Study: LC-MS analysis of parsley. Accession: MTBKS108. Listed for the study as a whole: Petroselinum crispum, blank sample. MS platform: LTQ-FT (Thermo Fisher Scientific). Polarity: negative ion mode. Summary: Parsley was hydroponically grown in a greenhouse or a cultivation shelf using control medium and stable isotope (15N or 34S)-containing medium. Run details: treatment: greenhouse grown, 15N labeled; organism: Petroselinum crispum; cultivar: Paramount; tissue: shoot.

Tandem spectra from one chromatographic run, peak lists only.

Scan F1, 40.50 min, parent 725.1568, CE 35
Peak	m/z	I (%)
1	405.3885	2.6
2	477.1734	21.5
3	519.0953	70.0
4	545.4710	2.9
5	548.1096	2.1
6	549.4289	3.5
7	561.2013	5.0
8	562.5859	2.4
9	563.5015	2.7
10	585.1862	2.0
11	590.8994	2.7
12	602.3929	3.8
13	603.2480	6.6
14	636.9402	2.4
15	663.1166	2.4
16	664.1745	3.0
17	665.1672	2.2
18	679.5198	4.5
19	680.9947	100.0
20	695.0170	2.9
21	706.7791	10.9
22	707.4868	7.3

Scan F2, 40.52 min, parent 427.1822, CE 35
Peak	m/z	I (%)
1	149.0214	16.2
2	153.1533	20.3
3	191.1149	22.5
4	193.0952	19.1
5	265.0064	20.2
6	269.3023	15.3
7	295.2252	26.5
8	309.3081	52.4
9	339.0945	13.7
10	355.2842	71.8
11	366.8652	17.6
12	381.3077	55.0
13	383.4688	12.2
14	399.4207	41.3
15	409.4603	100.0

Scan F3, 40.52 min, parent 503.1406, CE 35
Peak	m/z	I (%)
1	399.1297	49.0
2	417.1256	8.0
3	473.1943	15.1
4	485.1561	100.0

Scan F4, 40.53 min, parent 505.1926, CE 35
Peak	m/z	I (%)
1	174.9778	5.0
2	192.9431	2.3
3	235.1152	2.6
4	325.2222	4.5
5	335.2016	2.3
6	343.3409	2.1
7	373.2307	3.1
8	387.2928	2.9
9	399.1782	9.0
10	400.2705	14.4
11	401.2019	26.4
12	418.9631	8.2
13	443.2068	2.2
14	445.1432	12.0
15	459.1523	8.7
16	461.2421	2.3
17	474.3146	6.6
18	475.3079	8.6
19	485.2141	3.4
20	486.3268	31.3
21	487.1797	100.0
22	488.0130	2.0

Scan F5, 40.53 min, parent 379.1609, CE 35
Peak	m/z	I (%)
1	155.1611	5.7
2	171.1120	2.1
3	199.1685	8.7
4	213.1490	5.7
5	217.0712	100.0
6	241.0452	2.4
7	259.1891	20.8
8	361.1422	10.7

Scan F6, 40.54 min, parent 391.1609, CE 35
Peak	m/z	I (%)
1	118.8530	2.5
2	135.9510	4.1
3	179.1476	2.5
4	228.9375	7.0
5	241.1581	4.6
6	247.1904	2.2
7	271.2781	7.3
8	287.0557	2.5
9	291.2871	3.2
10	305.1950	3.0
11	317.3449	9.5
12	318.1634	2.5
13	331.2902	6.2
14	333.0233	6.7
15	335.3889	3.0
16	343.2254	11.6
17	345.1951	19.6
18	347.0424	5.5
19	349.2708	2.3
20	361.1335	39.5
21	363.0978	11.7
22	373.2828	100.0

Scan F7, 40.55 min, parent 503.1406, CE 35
Peak	m/z	I (%)
1	399.1595	47.9
2	417.1411	7.4
3	473.2508	14.9
4	485.2469	100.0

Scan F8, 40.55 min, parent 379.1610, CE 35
Peak	m/z	I (%)
1	155.1114	6.0
2	171.1579	2.3
3	199.1753	9.7
4	213.1673	7.6
5	217.1365	100.0
6	241.1293	2.0
7	259.2274	21.2
8	361.2327	11.8

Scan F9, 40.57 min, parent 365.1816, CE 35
Peak	m/z	I (%)
1	112.9660	2.3
2	157.1275	8.0
3	160.9638	2.2
4	185.1182	2.1
5	203.1408	64.6
6	245.1647	3.5
7	301.2274	4.8
8	319.2604	6.3
9	347.1982	100.0

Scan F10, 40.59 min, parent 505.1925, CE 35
Peak	m/z	I (%)
1	175.0008	3.2
2	325.2184	2.2
3	343.2682	2.6
4	387.2581	2.1
5	399.1374	14.5
6	400.2345	45.5
7	401.2344	23.6
8	417.2581	2.9
9	418.1644	6.1
10	419.1487	3.0
11	445.1920	7.7
12	459.1859	8.0
13	469.3378	2.0
14	474.2503	12.0
15	475.1194	8.9
16	485.2421	2.1
17	486.2145	100.0
18	487.1585	67.9

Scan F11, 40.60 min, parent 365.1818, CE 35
Peak	m/z	I (%)
1	112.9677	2.4
2	157.1207	5.9
3	160.9293	2.9
4	203.1963	62.9
5	245.1570	2.6
6	301.1535	5.1
7	319.2266	5.9
8	347.2582	100.0

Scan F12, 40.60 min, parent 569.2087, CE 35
Peak	m/z	I (%)
1	393.3530	4.0
2	523.3000	2.2
3	525.2736	100.0
4	551.3640	6.0

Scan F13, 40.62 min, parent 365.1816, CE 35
Peak	m/z	I (%)
1	157.0858	7.0
2	203.1380	63.8
3	245.1881	3.8
4	301.2254	3.9
5	319.1920	6.7
6	347.1996	100.0

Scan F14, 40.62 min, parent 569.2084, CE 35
Peak	m/z	I (%)
1	393.3204	3.6
2	523.1573	2.7
3	525.2047	100.0
4	551.4046	4.4

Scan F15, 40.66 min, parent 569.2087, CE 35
Peak	m/z	I (%)
1	393.3082	2.2
2	525.2574	100.0
3	551.4112	3.3

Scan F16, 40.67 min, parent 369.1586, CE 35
Peak	m/z	I (%)
1	335.2758	2.4
2	351.2088	100.0
3	353.2298	2.8

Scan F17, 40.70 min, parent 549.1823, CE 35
Peak	m/z	I (%)
1	341.0615	100.0
2	345.2949	3.9
3	369.2823	2.4
4	387.2524	19.2
5	417.3812	6.5
6	429.1325	3.7
7	430.3307	5.6
8	445.2783	6.2
9	461.2965	4.7
10	486.7381	2.9
11	488.2505	3.1
12	489.3015	14.0
13	502.1196	11.5
14	502.9006	29.4
15	504.0538	4.2
16	505.0778	7.5
17	506.3024	4.4
18	507.3146	14.7
19	513.1162	3.4
20	519.3528	3.0
21	530.2950	13.6
22	531.2076	21.2

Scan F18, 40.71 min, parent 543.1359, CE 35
Peak	m/z	I (%)
1	499.1335	100.0
2	525.3030	4.4

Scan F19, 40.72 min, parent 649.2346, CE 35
Peak	m/z	I (%)
1	605.2057	100.0

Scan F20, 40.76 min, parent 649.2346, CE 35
Peak	m/z	I (%)
1	605.2404	100.0
2	631.1974	2.1

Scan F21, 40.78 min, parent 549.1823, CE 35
Peak	m/z	I (%)
1	178.9348	2.2
2	341.0562	100.0
3	369.2117	3.0
4	387.1636	12.6
5	399.2448	2.5
6	416.4922	2.8
7	417.4956	2.4
8	427.1231	4.2
9	443.3561	2.4
10	445.2346	2.8
11	487.2979	2.0
12	488.2709	3.2
13	489.3074	13.0
14	502.6971	42.1
15	505.0539	5.9
16	507.3237	9.4
17	530.2048	3.6
18	531.3109	18.7

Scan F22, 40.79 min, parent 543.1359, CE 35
Peak	m/z	I (%)
1	498.5964	8.7
2	499.2496	100.0
3	525.1293	3.8

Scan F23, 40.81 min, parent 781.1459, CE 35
Peak	m/z	I (%)
1	489.1363	16.0
2	531.1512	12.5
3	693.1656	100.0
4	736.7833	8.0

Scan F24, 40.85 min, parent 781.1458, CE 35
Peak	m/z	I (%)
1	489.2053	18.4
2	531.1226	12.6
3	693.1364	100.0
4	736.8163	6.3

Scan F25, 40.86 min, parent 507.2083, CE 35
Peak	m/z	I (%)
1	157.0679	7.3
2	160.8392	5.3
3	174.9862	8.6
4	179.0292	2.8
5	274.8951	2.8
6	303.1212	42.1
7	307.2237	2.6
8	325.3415	2.5
9	327.2314	6.5
10	331.1760	5.3
11	345.2720	25.8
12	357.1168	2.4
13	375.3207	4.2
14	389.1674	10.4
15	433.4228	3.0
16	435.1535	2.6
17	447.4318	18.5
18	461.2146	100.0
19	463.3466	10.5
20	471.3074	10.1
21	487.3662	10.9
22	489.1964	71.6

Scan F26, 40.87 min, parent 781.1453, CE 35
Peak	m/z	I (%)
1	489.1688	18.2
2	531.1476	13.3
3	693.1297	100.0
4	736.7458	7.3

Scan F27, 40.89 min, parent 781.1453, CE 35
Peak	m/z	I (%)
1	447.2393	9.6
2	448.3224	8.5
3	465.3499	5.2
4	469.7437	6.1
5	489.3184	17.4
6	490.2770	24.2
7	531.1301	3.8
8	532.2398	7.9
9	602.1861	13.9
10	605.8708	6.6
11	606.5294	4.8
12	619.2990	13.4
13	620.0705	7.2
14	625.4973	3.2
15	637.5027	7.3
16	691.8817	3.5
17	693.1319	10.4
18	694.2142	100.0
19	696.3024	3.5
20	702.4319	17.0
21	737.6878	10.4
22	763.9977	11.5

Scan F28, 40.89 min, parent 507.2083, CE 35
Peak	m/z	I (%)
1	156.9222	2.2
2	161.1071	3.0
3	174.9847	5.6
4	303.2119	23.1
5	309.2116	3.8
6	327.2871	8.0
7	345.1818	12.8
8	375.1464	4.5
9	403.3426	2.5
10	447.3580	12.2
11	461.1863	100.0
12	463.1487	6.9
13	471.1873	4.0
14	487.2011	7.8
15	489.2750	47.2

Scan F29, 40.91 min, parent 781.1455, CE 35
Peak	m/z	I (%)
1	285.0046	4.1
2	448.3154	7.9
3	489.0662	2.0
4	489.9838	13.5
5	503.3041	2.6
6	530.7911	3.0
7	559.5423	3.2
8	606.4661	2.2
9	620.0040	13.9
10	620.7502	3.1
11	694.1340	100.0
12	696.0584	2.0
13	737.1174	3.7
14	738.6053	2.1
15	764.1894	3.9
16	765.0577	2.9

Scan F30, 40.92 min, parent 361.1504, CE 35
Peak	m/z	I (%)
1	155.0686	29.6
2	199.0277	100.0
3	343.1909	2.4
